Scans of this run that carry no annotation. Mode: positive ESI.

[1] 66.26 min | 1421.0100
1. m/z:794.683 rel_int:42
2. m/z:816.692 rel_int:33
3. m/z:828.522 rel_int:41
4. m/z:845.038 rel_int:43
5. m/z:846.553 rel_int:28
6. m/z:848.474 rel_int:42
7. m/z:873.603 rel_int:35
8. m/z:897.784 rel_int:31
9. m/z:1168.944 rel_int:30
10. m/z:1402.748 rel_int:100

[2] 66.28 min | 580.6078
1. m/z:272.294 rel_int:41
2. m/z:284.348 rel_int:28
3. m/z:300.324 rel_int:63
4. m/z:314.323 rel_int:39
5. m/z:324.380 rel_int:16
6. m/z:328.376 rel_int:51
7. m/z:356.419 rel_int:28
8. m/z:561.681 rel_int:21
9. m/z:562.703 rel_int:100
10. m/z:563.671 rel_int:26

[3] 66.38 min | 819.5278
1. m/z:184.034 rel_int:20
2. m/z:185.038 rel_int:5
3. m/z:322.018 rel_int:16
4. m/z:445.513 rel_int:64
5. m/z:463.477 rel_int:100
6. m/z:634.714 rel_int:9
7. m/z:678.800 rel_int:4
8. m/z:800.940 rel_int:14
9. m/z:801.927 rel_int:27
10. m/z:802.667 rel_int:15

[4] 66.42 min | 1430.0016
1. m/z:778.821 rel_int:20
2. m/z:804.839 rel_int:18
3. m/z:851.521 rel_int:15
4. m/z:852.665 rel_int:15
5. m/z:853.750 rel_int:18
6. m/z:1371.318 rel_int:45
7. m/z:1373.160 rel_int:18
8. m/z:1387.449 rel_int:13
9. m/z:1399.394 rel_int:30
10. m/z:1413.462 rel_int:100

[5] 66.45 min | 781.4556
1. m/z:340.031 rel_int:16
2. m/z:389.467 rel_int:44
3. m/z:392.423 rel_int:6
4. m/z:407.419 rel_int:100
5. m/z:721.646 rel_int:6
6. m/z:722.675 rel_int:6
7. m/z:725.688 rel_int:11
8. m/z:762.830 rel_int:10
9. m/z:763.824 rel_int:22
10. m/z:764.516 rel_int:24

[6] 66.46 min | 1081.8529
1. m/z:184.072 rel_int:20
2. m/z:297.023 rel_int:7
3. m/z:332.326 rel_int:8
4. m/z:445.317 rel_int:35
5. m/z:473.348 rel_int:100
6. m/z:474.355 rel_int:12
7. m/z:475.347 rel_int:8
8. m/z:501.379 rel_int:17
9. m/z:538.578 rel_int:7
10. m/z:577.509 rel_int:6

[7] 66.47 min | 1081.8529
1. m/z:445.379 rel_int:37
2. m/z:473.362 rel_int:100
3. m/z:605.714 rel_int:35
4. m/z:606.622 rel_int:28
5. m/z:781.611 rel_int:28
6. m/z:1022.116 rel_int:22
7. m/z:1050.031 rel_int:35
8. m/z:1063.292 rel_int:45
9. m/z:1064.156 rel_int:90
10. m/z:1065.229 rel_int:21

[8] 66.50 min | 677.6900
1. m/z:546.736 rel_int:11
2. m/z:617.739 rel_int:14
3. m/z:618.693 rel_int:7
4. m/z:619.758 rel_int:9
5. m/z:621.685 rel_int:20
6. m/z:641.743 rel_int:12
7. m/z:649.814 rel_int:6
8. m/z:658.974 rel_int:24
9. m/z:659.806 rel_int:100
10. m/z:660.785 rel_int:32

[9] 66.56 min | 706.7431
1. m/z:184.030 rel_int:43
2. m/z:565.682 rel_int:7
3. m/z:580.430 rel_int:11
4. m/z:646.730 rel_int:6
5. m/z:648.735 rel_int:25
6. m/z:670.862 rel_int:8
7. m/z:671.763 rel_int:7
8. m/z:687.943 rel_int:15
9. m/z:688.753 rel_int:100
10. m/z:689.703 rel_int:49

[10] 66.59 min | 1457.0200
1. m/z:853.716 rel_int:45
2. m/z:854.685 rel_int:40
3. m/z:867.500 rel_int:68
4. m/z:877.684 rel_int:37
5. m/z:879.797 rel_int:100
6. m/z:880.628 rel_int:46
7. m/z:1397.442 rel_int:46
8. m/z:1438.693 rel_int:55
9. m/z:1439.429 rel_int:62
10. m/z:1440.203 rel_int:65

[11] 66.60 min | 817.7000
1. m/z:184.053 rel_int:100
2. m/z:185.042 rel_int:17
3. m/z:185.998 rel_int:6
4. m/z:676.760 rel_int:7
5. m/z:757.872 rel_int:4
6. m/z:759.917 rel_int:4
7. m/z:761.763 rel_int:3
8. m/z:798.969 rel_int:4
9. m/z:799.846 rel_int:38
10. m/z:800.722 rel_int:3

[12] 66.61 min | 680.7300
1. m/z:352.424 rel_int:8
2. m/z:368.391 rel_int:8
3. m/z:549.687 rel_int:6
4. m/z:644.830 rel_int:11
5. m/z:645.879 rel_int:6
6. m/z:662.806 rel_int:100
7. m/z:663.809 rel_int:43

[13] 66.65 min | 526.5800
1. m/z:507.787 rel_int:100
2. m/z:508.818 rel_int:10

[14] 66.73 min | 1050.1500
1. m/z:524.576 rel_int:49
2. m/z:525.579 rel_int:100
3. m/z:526.582 rel_int:50

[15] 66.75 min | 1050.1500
1. m/z:524.717 rel_int:53
2. m/z:525.693 rel_int:100
3. m/z:526.641 rel_int:48
4. m/z:527.329 rel_int:4

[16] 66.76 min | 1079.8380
1. m/z:473.434 rel_int:24
2. m/z:491.422 rel_int:20
3. m/z:505.413 rel_int:27
4. m/z:526.738 rel_int:17
5. m/z:553.743 rel_int:26
6. m/z:554.896 rel_int:33
7. m/z:667.414 rel_int:24
8. m/z:779.555 rel_int:40
9. m/z:1047.970 rel_int:100
10. m/z:1062.116 rel_int:50

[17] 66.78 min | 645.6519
1. m/z:393.426 rel_int:8
2. m/z:435.490 rel_int:10
3. m/z:449.515 rel_int:9
4. m/z:463.490 rel_int:10
5. m/z:477.546 rel_int:10
6. m/z:505.556 rel_int:11
7. m/z:519.575 rel_int:10
8. m/z:561.637 rel_int:10
9. m/z:609.726 rel_int:10
10. m/z:627.729 rel_int:100

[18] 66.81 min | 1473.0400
1. m/z:603.510 rel_int:50
2. m/z:853.597 rel_int:100
3. m/z:871.572 rel_int:65
4. m/z:872.605 rel_int:47
5. m/z:873.552 rel_int:51
6. m/z:879.554 rel_int:61
7. m/z:880.581 rel_int:71
8. m/z:897.788 rel_int:81
9. m/z:899.617 rel_int:84
10. m/z:1455.436 rel_int:72

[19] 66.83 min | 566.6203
1. m/z:267.299 rel_int:18
2. m/z:281.340 rel_int:14
3. m/z:298.344 rel_int:11
4. m/z:300.368 rel_int:100
5. m/z:310.355 rel_int:11
6. m/z:328.391 rel_int:7
7. m/z:536.708 rel_int:5
8. m/z:547.781 rel_int:9
9. m/z:548.744 rel_int:35
10. m/z:549.675 rel_int:99

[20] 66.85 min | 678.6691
1. m/z:323.378 rel_int:6
2. m/z:366.414 rel_int:7
3. m/z:368.444 rel_int:6
4. m/z:548.676 rel_int:18
5. m/z:644.869 rel_int:8
6. m/z:660.844 rel_int:31
7. m/z:661.808 rel_int:61
8. m/z:662.822 rel_int:100

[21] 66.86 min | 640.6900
1. m/z:173.026 rel_int:5
2. m/z:201.119 rel_int:12
3. m/z:202.101 rel_int:5
4. m/z:568.621 rel_int:4
5. m/z:585.572 rel_int:6
6. m/z:604.852 rel_int:8
7. m/z:605.714 rel_int:15
8. m/z:622.724 rel_int:66
9. m/z:623.643 rel_int:13
10. m/z:640.693 rel_int:100

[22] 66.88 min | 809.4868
1. m/z:340.022 rel_int:16
2. m/z:417.454 rel_int:48
3. m/z:434.871 rel_int:7
4. m/z:435.500 rel_int:100
5. m/z:750.672 rel_int:4
6. m/z:792.312 rel_int:27

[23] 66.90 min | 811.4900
1. m/z:184.065 rel_int:24
2. m/z:417.483 rel_int:46
3. m/z:418.494 rel_int:28
4. m/z:435.479 rel_int:100
5. m/z:436.531 rel_int:61
6. m/z:437.507 rel_int:98
7. m/z:751.650 rel_int:28
8. m/z:752.662 rel_int:34
9. m/z:793.907 rel_int:37
10. m/z:794.565 rel_int:50

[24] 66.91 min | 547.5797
1. m/z:151.125 rel_int:15
2. m/z:193.160 rel_int:9
3. m/z:306.335 rel_int:14
4. m/z:379.377 rel_int:10
5. m/z:393.453 rel_int:10
6. m/z:407.447 rel_int:10
7. m/z:421.501 rel_int:11
8. m/z:449.504 rel_int:9
9. m/z:529.590 rel_int:100
10. m/z:530.605 rel_int:41

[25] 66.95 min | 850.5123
1. m/z:184.038 rel_int:60
2. m/z:576.644 rel_int:26
3. m/z:709.648 rel_int:29
4. m/z:763.566 rel_int:22
5. m/z:790.881 rel_int:25
6. m/z:791.701 rel_int:100
7. m/z:794.744 rel_int:22
8. m/z:831.957 rel_int:37
9. m/z:832.855 rel_int:92
10. m/z:833.713 rel_int:19

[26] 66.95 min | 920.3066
1. m/z:149.044 rel_int:45
2. m/z:167.055 rel_int:13
3. m/z:184.073 rel_int:100
4. m/z:221.084 rel_int:80
5. m/z:225.042 rel_int:70
6. m/z:239.094 rel_int:45
7. m/z:281.050 rel_int:24
8. m/z:295.102 rel_int:22
9. m/z:299.061 rel_int:38
10. m/z:355.068 rel_int:10

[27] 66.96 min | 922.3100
1. m/z:149.044 rel_int:26
2. m/z:184.073 rel_int:100
3. m/z:221.084 rel_int:44
4. m/z:222.084 rel_int:9
5. m/z:225.042 rel_int:37
6. m/z:226.043 rel_int:8
7. m/z:239.094 rel_int:23
8. m/z:281.050 rel_int:13
9. m/z:295.103 rel_int:10
10. m/z:299.061 rel_int:15

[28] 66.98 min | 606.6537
1. m/z:265.307 rel_int:11
2. m/z:338.384 rel_int:11
3. m/z:356.432 rel_int:16
4. m/z:548.678 rel_int:42
5. m/z:556.698 rel_int:16
6. m/z:574.780 rel_int:11
7. m/z:578.747 rel_int:16
8. m/z:587.706 rel_int:13
9. m/z:588.733 rel_int:100
10. m/z:589.681 rel_int:12

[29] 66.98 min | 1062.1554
1. m/z:268.299 rel_int:12
2. m/z:282.315 rel_int:10
3. m/z:296.330 rel_int:20
4. m/z:506.564 rel_int:6
5. m/z:520.580 rel_int:6
6. m/z:524.575 rel_int:98
7. m/z:538.590 rel_int:100

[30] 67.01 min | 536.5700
1. m/z:281.093 rel_int:21
2. m/z:503.194 rel_int:33
3. m/z:517.908 rel_int:3
4. m/z:519.186 rel_int:100

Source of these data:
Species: Homo sapiens
MS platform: LTQ Orbitrap Velos
Preparation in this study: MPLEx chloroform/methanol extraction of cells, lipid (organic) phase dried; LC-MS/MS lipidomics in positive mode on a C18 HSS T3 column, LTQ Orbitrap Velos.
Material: primary lung fibroblasts
Method: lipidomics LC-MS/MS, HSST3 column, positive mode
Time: 36 h
Treatment: mock infection (control)
Dataset: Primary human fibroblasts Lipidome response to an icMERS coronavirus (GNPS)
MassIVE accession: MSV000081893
